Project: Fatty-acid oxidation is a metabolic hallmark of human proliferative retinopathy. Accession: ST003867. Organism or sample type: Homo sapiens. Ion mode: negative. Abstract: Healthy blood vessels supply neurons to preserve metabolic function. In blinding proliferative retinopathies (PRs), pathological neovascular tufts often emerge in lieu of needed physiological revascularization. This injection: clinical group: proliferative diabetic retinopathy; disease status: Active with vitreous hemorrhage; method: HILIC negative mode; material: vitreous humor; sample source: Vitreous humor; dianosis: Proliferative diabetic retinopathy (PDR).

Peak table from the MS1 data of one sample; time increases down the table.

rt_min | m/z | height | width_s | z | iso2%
0.34 | 90.986 | 1.4e6 | 1 | - | -
0.34 | 100.934 | 4.0e5 | 1 | - | -
0.34 | 110.993 | 2.3e5 | 1 | - | -
0.34 | 84.020 | 1.4e5 | 2 | - | -
0.35 | 115.997 | 1.4e5 | 5 | - | -
0.35 | 168.963 | 1.5e6 | 1 | - | -
0.35 | 75.009 | 1.8e5 | 9 | - | -
0.36 | 176.984 | 6.7e5 | 46 | - | -
0.36 | 142.020 | 4.6e5 | 2 | - | -
0.36 | 274.060 | 3.9e5 | 5 | - | -
0.36 | 175.035 | 1.7e5 | 4 | - | -
0.36 | 134.973 | 1.7e5 | 13 | - | -
0.36 | 96.009 | 1.7e5 | 7 | - | -
0.36 | 288.076 | 1.4e5 | 4 | - | -
0.36 | 109.996 | 5.4e5 | 7 | - | -
0.36 | 121.030 | 1.3e5 | 4 | - | -
0.37 | 116.929 | 2.0e5 | 3 | - | -
0.37 | 77.970 | 1.7e5 | 3 | - | -
0.38 | 177.040 | 8.8e5 | 3 | - | -
0.38 | 175.050 | 1.9e5 | 5 | - | -
0.38 | 141.001 | 1.7e5 | 8 | - | -
0.38 | 148.989 | 2.5e5 | 41 | - | -
0.38 | 198.966 | 2.4e5 | 43 | - | -
0.38 | 78.967 | 1.4e5 | 4 | - | -
0.39 | 91.985 | 1.4e5 | 25 | - | -
0.39 | 110.993 | 3.3e5 | 4 | - | -
0.41 | 190.992 | 1.6e5 | 41 | - | -
0.41 | 190.999 | 1.7e5 | 33 | - | -
0.41 | 156.013 | 1.6e6 | 32 | - | -
0.41 | 254.961 | 2.5e5 | 43 | - | -
0.42 | 89.024 | 1.2e6 | 5 | - | -
0.42 | 100.934 | 9.5e5 | 5 | - | -
0.42 | 215.074 | 6.5e5 | 99 | - | -
0.43 | 194.940 | 1.7e5 | 23 | - | -
0.43 | 119.017 | 9.3e5 | 12 | - | -
0.44 | 212.086 | 8.4e5 | 66 | - | -
0.44 | 85.027 | 1.4e5 | 18 | - | -
0.44 | 177.040 | 1.1e6 | 8 | - | -
0.44 | 212.067 | 9.9e5 | 34 | - | -
0.44 | 267.036 | 6.9e5 | 53 | - | -
0.44 | 89.024 | 1.4e6 | 4 | - | -
0.44 | 116.929 | 1.9e5 | 12 | - | -
0.44 | 96.977 | 1.3e5 | 6 | - | -
0.44 | 170.971 | 1.3e5 | 12 | - | -
0.45 | 212.061 | 3.5e5 | 5 | - | -
0.45 | 95.980 | 2.0e5 | 10 | - | -
0.45 | 175.035 | 2.2e5 | 10 | - | -
0.46 | 110.993 | 3.3e5 | 2 | - | -
0.48 | 110.993 | 3.0e5 | 1 | - | -
0.48 | 124.012 | 1.6e5 | 32 | - | -
0.49 | 141.001 | 1.8e5 | 2 | - | -
0.51 | 113.022 | 6.1e5 | 7 | - | -
0.51 | 285.047 | 1.7e6 | 52 | - | -
0.51 | 89.024 | 1.3e6 | 2 | - | -
0.51 | 188.971 | 8.1e5 | 54 | - | -
0.51 | 116.072 | 1.6e5 | 36 | - | -
0.52 | 175.051 | 2.3e5 | 3 | - | -
0.53 | 212.061 | 3.3e5 | 21 | - | -
0.53 | 175.037 | 2.6e5 | 4 | - | -
0.53 | 188.977 | 1.8e5 | 51 | - | -
0.54 | 110.993 | 3.1e5 | 4 | - | -
0.54 | 130.944 | 4.0e5 | 20 | - | -
0.55 | 89.024 | 1.4e6 | 2 | - | -
0.55 | 175.035 | 2.5e5 | 16 | - | -
0.57 | 100.934 | 9.6e5 | 3 | - | -
0.58 | 119.017 | 8.7e5 | 4 | - | -
0.58 | 109.996 | 5.0e5 | 17 | - | -
0.58 | 142.020 | 5.3e5 | 14 | - | -
0.59 | 156.944 | 2.6e5 | 42 | - | -
0.59 | 175.050 | 2.3e5 | 4 | - | -
0.59 | 330.998 | 1.9e5 | 38 | - | -
0.59 | 141.001 | 1.9e5 | 3 | - | -
0.59 | 163.061 | 1.3e5 | 7 | - | -
0.59 | 101.024 | 1.3e5 | 15 | - | -
0.60 | 196.994 | 2.2e5 | 39 | - | -
0.60 | 177.040 | 1.2e6 | 7 | - | -
0.60 | 208.935 | 2.2e5 | 40 | - | -
0.62 | 142.020 | 5.3e5 | 10 | - | -
0.64 | 187.973 | 1.2e6 | 52 | - | -
0.64 | 119.017 | 8.5e5 | 4 | - | -
0.64 | 110.993 | 3.2e5 | 3 | - | -
0.64 | 175.037 | 2.5e5 | 2 | - | -
0.64 | 175.050 | 2.4e5 | 9 | - | -
0.64 | 141.001 | 1.7e5 | 6 | - | -
0.64 | 100.934 | 9.6e5 | 5 | - | -
0.64 | 113.022 | 6.8e5 | 19 | - | -
0.64 | 99.006 | 3.9e5 | 31 | - | -
0.64 | 163.113 | 2.0e5 | 58 | - | -
0.65 | 127.001 | 4.3e5 | 20 | - | -
0.65 | 176.976 | 1.9e5 | 42 | - | -
0.67 | 89.024 | 1.5e6 | 2 | - | -
0.68 | 177.040 | 1.1e6 | 3 | 1 | -
0.68 | 155.002 | 3.9e5 | 22 | - | -
0.68 | 214.079 | 3.4e5 | 55 | - | -
0.69 | 119.017 | 8.3e5 | 2 | - | -
0.70 | 182.979 | 2.5e5 | 42 | - | -
0.70 | 110.993 | 2.5e5 | 2 | - | -
0.70 | 287.044 | 1.5e5 | 50 | - | -
0.71 | 110.993 | 3.2e5 | 4 | - | -
0.72 | 89.024 | 1.4e6 | 3 | - | -
0.72 | 286.046 | 1.8e5 | 42 | - | -
0.72 | 257.070 | 1.5e5 | 12 | - | -
0.72 | 299.063 | 6.5e5 | 46 | - | -
0.72 | 260.956 | 2.4e5 | 47 | - | -
0.73 | 177.040 | 1.1e6 | 1 | - | -
0.74 | 100.934 | 9.0e5 | 2 | - | -
0.74 | 174.955 | 6.8e5 | 62 | - | -
0.75 | 246.995 | 1.9e5 | 35 | - | -
0.75 | 170.960 | 1.8e5 | 45 | - | -
0.76 | 155.002 | 3.4e5 | 9 | - | -
0.76 | 100.934 | 8.3e5 | 1 | - | -
0.77 | 246.940 | 7.0e5 | 42 | - | -
0.77 | 89.024 | 1.5e6 | 3 | 1 | -
0.77 | 177.040 | 1.3e6 | 5 | - | -
0.77 | 201.989 | 3.9e5 | 50 | - | -
0.77 | 141.001 | 1.5e5 | 3 | - | -
0.77 | 232.925 | 8.9e5 | 41 | - | -
0.77 | 169.963 | 2.5e5 | 48 | - | -
0.80 | 211.010 | 1.9e5 | 37 | - | -
0.80 | 345.014 | 2.4e5 | 39 | - | -
0.80 | 233.047 | 1.9e5 | 45 | - | -
0.80 | 202.986 | 2.8e5 | 51 | - | -
0.80 | 175.051 | 2.5e5 | 7 | - | -
0.81 | 249.977 | 1.9e5 | 24 | - | -
0.83 | 89.024 | 1.5e6 | 2 | - | -
0.83 | 141.001 | 1.8e5 | 4 | - | -
0.83 | 100.934 | 1.0e6 | 5 | - | -
0.83 | 142.020 | 5.6e5 | 12 | - | -
0.83 | 175.036 | 2.4e5 | 6 | - | -
0.84 | 89.024 | 1.3e6 | 2 | - | -
0.84 | 232.979 | 2.8e5 | 58 | - | -
0.85 | 292.891 | 1.5e5 | 20 | - | -
0.85 | 289.073 | 1.3e5 | 19 | - | -
0.85 | 312.987 | 1.9e5 | 33 | - | -
0.86 | 247.940 | 1.3e5 | 3 | - | -
0.86 | 212.095 | 1.3e5 | 10 | - | -
0.87 | 89.024 | 1.4e6 | 2 | - | -
0.87 | 100.934 | 9.1e5 | 3 | - | -
0.87 | 119.017 | 9.0e5 | 12 | - | -
0.87 | 175.037 | 2.4e5 | 3 | - | -
0.87 | 141.001 | 1.6e5 | 3 | - | -
0.89 | 175.037 | 2.0e5 | 2 | - | -
0.90 | 187.977 | 1.6e5 | 42 | - | -
0.91 | 155.947 | 4.2e5 | 56 | 1 | -
0.91 | 215.005 | 2.5e5 | 49 | - | -
0.91 | 173.958 | 9.6e5 | 62 | - | -
0.91 | 433.297 | 1.7e5 | 37 | - | -
0.92 | 175.035 | 2.5e5 | 7 | - | -
0.92 | 233.924 | 1.5e5 | 21 | - | -
0.93 | 89.024 | 1.2e6 | 1 | - | -
0.93 | 175.051 | 2.3e5 | 6 | - | -
0.94 | 100.934 | 9.6e5 | 3 | - | -
0.95 | 695.316 | 4.2e5 | 3 | 1 | 8
0.95 | 447.134 | 1.4e5 | 3 | 1 | -
0.96 | 276.943 | 1.4e5 | 4 | - | -
0.97 | 175.051 | 2.5e5 | 9 | - | -
0.97 | 261.057 | 2.6e5 | 29 | - | -
0.97 | 313.079 | 1.9e5 | 7 | - | -
0.98 | 165.041 | 3.9e5 | 11 | - | -
0.98 | 564.345 | 3.0e5 | 3 | - | -
0.98 | 89.024 | 1.3e6 | 3 | - | -
0.98 | 242.176 | 4.4e5 | 12 | 1 | -
0.99 | 221.155 | 3.2e5 | 3 | - | -
0.99 | 157.123 | 7.8e5 | 8 | 1 | -
0.99 | 186.114 | 3.2e5 | 3 | - | -
0.99 | 325.250 | 1.4e5 | 3 | - | -
1.00 | 367.213 | 3.9e5 | 2 | 1 | -
1.00 | 239.060 | 5.8e5 | 9 | - | -
1.00 | 223.028 | 2.9e5 | 11 | - | -
1.00 | 298.275 | 1.9e5 | 2 | - | -
1.01 | 326.307 | 1.3e5 | 2 | - | -
1.01 | 99.045 | 8.4e5 | 2 | - | -
1.01 | 205.160 | 2.8e5 | 55 | - | -
1.01 | 415.234 | 1.7e5 | 3 | - | -
1.01 | 141.001 | 1.5e5 | 18 | - | -
1.02 | 119.017 | 1.0e6 | 12 | - | -
1.02 | 383.120 | 1.9e5 | 7 | - | -
1.02 | 221.085 | 1.6e5 | 13 | - | -
1.02 | 299.117 | 5.0e5 | 50 | - | -
1.02 | 297.047 | 1.4e5 | 6 | - | -
1.03 | 208.069 | 7.4e5 | 54 | - | -
1.03 | 365.110 | 2.3e5 | 8 | - | -
1.03 | 267.091 | 2.1e5 | 14 | - | -
1.03 | 157.033 | 2.1e5 | 47 | - | -
1.03 | 351.094 | 3.3e5 | 10 | - | -
1.05 | 90.986 | 1.6e6 | 3 | - | -
1.05 | 175.035 | 2.8e5 | 8 | - | -
1.05 | 113.061 | 6.3e5 | 11 | - | -
1.05 | 247.062 | 2.0e5 | 47 | - | -
1.05 | 169.087 | 2.0e5 | 6 | - | -
1.06 | 267.124 | 1.4e5 | 4 | - | -
1.06 | 167.071 | 1.4e5 | 7 | - | -
1.06 | 327.145 | 1.4e5 | 7 | - | -
1.06 | 451.329 | 1.7e6 | 6 | 1 | 4
1.06 | 510.312 | 1.2e6 | 7 | 1 | -
1.06 | 99.045 | 9.9e5 | 9 | - | -
1.06 | 527.345 | 3.8e5 | 4 | - | -
1.06 | 317.161 | 3.3e5 | 11 | - | -
1.06 | 514.325 | 2.4e5 | 4 | 1 | -
1.06 | 357.192 | 2.2e5 | 8 | - | -
